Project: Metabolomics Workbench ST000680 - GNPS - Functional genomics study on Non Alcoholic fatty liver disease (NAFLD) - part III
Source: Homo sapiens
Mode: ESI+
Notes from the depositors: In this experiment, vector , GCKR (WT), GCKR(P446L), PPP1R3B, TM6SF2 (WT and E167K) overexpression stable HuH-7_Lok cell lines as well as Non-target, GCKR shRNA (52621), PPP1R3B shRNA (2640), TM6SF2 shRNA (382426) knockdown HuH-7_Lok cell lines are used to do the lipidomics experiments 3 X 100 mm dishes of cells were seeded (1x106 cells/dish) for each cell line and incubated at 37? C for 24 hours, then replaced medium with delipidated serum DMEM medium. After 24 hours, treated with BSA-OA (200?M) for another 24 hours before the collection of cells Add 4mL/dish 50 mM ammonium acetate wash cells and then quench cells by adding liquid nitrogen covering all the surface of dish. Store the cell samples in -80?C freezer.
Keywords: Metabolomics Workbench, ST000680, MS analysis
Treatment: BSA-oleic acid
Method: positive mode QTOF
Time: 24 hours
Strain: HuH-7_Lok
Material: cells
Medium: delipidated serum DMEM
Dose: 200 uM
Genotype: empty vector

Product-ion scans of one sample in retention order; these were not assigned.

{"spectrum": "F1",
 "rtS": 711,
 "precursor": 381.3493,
 "Mz": [60.0836, 102.1288, 103.1313, 299.2736, 311.2733, 381.3530],
 "intensity": [3, 100, 37, 6, 3, 18]}

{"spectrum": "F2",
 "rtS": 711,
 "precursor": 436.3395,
 "Mz": [88.1120, 149.0228, 167.0381, 217.0598, 261.0386, 261.1482, 377.1298, 391.2838, 395.1447, 436.3432],
 "intensity": [9, 48, 7, 8, 24, 10, 26, 48, 5, 100]}

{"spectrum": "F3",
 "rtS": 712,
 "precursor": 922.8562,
 "Mz": [367.3394, 369.3538, 621.5638, 623.5746, 649.5919, 922.8557],
 "intensity": [4, 4, 9, 98, 41, 100]}

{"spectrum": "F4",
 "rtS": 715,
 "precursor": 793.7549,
 "Mz": [59.0637, 493.4247, 494.4302, 521.4545, 522.4497, 522.4744, 548.4854, 576.5090, 652.5396, 793.7604],
 "intensity": [18, 12, 23, 17, 18, 17, 23, 27, 100, 100]}

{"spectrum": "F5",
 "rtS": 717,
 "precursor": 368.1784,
 "Mz": [88.1129, 89.1162, 90.1192, 323.3246],
 "intensity": [100, 42, 7, 3]}

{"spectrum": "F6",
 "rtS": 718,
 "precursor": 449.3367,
 "Mz": [59.0629, 102.1235, 366.2073, 367.2518, 449.3373],
 "intensity": [47, 2, 3, 3, 100]}

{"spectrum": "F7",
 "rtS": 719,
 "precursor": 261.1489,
 "Mz": [98.9758, 99.0055, 140.0030, 142.0142, 158.0129, 159.0356, 159.9982, 160.0343, 242.9787, 244.1172],
 "intensity": [100, 30, 45, 18, 19, 76, 29, 14, 53, 35]}

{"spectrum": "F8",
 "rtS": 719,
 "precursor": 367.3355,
 "Mz": [88.1129, 89.1162, 367.3375],
 "intensity": [100, 34, 10]}

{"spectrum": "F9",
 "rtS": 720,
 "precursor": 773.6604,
 "Mz": [184.0733, 301.1353, 369.3536, 413.2619, 495.2697, 632.5533, 632.5750, 691.4119, 732.6698, 773.6626],
 "intensity": [3, 2, 5, 10, 5, 2, 5, 4, 3, 100]}

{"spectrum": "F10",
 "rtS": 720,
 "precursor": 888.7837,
 "Mz": [563.5095, 589.5208, 591.5456, 601.5239, 603.5353, 615.5641, 783.6874, 853.7482, 871.7440, 888.7900],
 "intensity": [2, 32, 2, 2, 21, 3, 3, 2, 3, 100]}

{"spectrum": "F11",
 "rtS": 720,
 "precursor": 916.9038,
 "Mz": [563.5655, 591.6115, 603.5418, 617.5486, 617.6220, 629.5400, 643.6387, 834.6057, 856.7455, 899.8762],
 "intensity": [5, 5, 28, 34, 100, 6, 5, 5, 4, 9]}

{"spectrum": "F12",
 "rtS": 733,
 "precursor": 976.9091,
 "Mz": [367.3374, 369.3503, 621.5622, 623.5790, 649.5931, 651.6067, 675.6082, 677.6240, 703.6481, 976.9058],
 "intensity": [2, 2, 11, 8, 53, 11, 4, 20, 4, 100]}

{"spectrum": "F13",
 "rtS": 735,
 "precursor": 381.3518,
 "Mz": [60.0832, 102.1281, 103.1312, 299.2724, 311.2751, 381.3527],
 "intensity": [4, 100, 42, 9, 5, 56]}

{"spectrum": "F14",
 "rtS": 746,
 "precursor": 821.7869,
 "Mz": [521.4568, 522.4609, 547.4771, 548.4747, 549.4870, 550.4921, 575.4969, 576.5087, 578.5239, 604.5353],
 "intensity": [44, 91, 17, 41, 56, 100, 16, 43, 20, 22]}
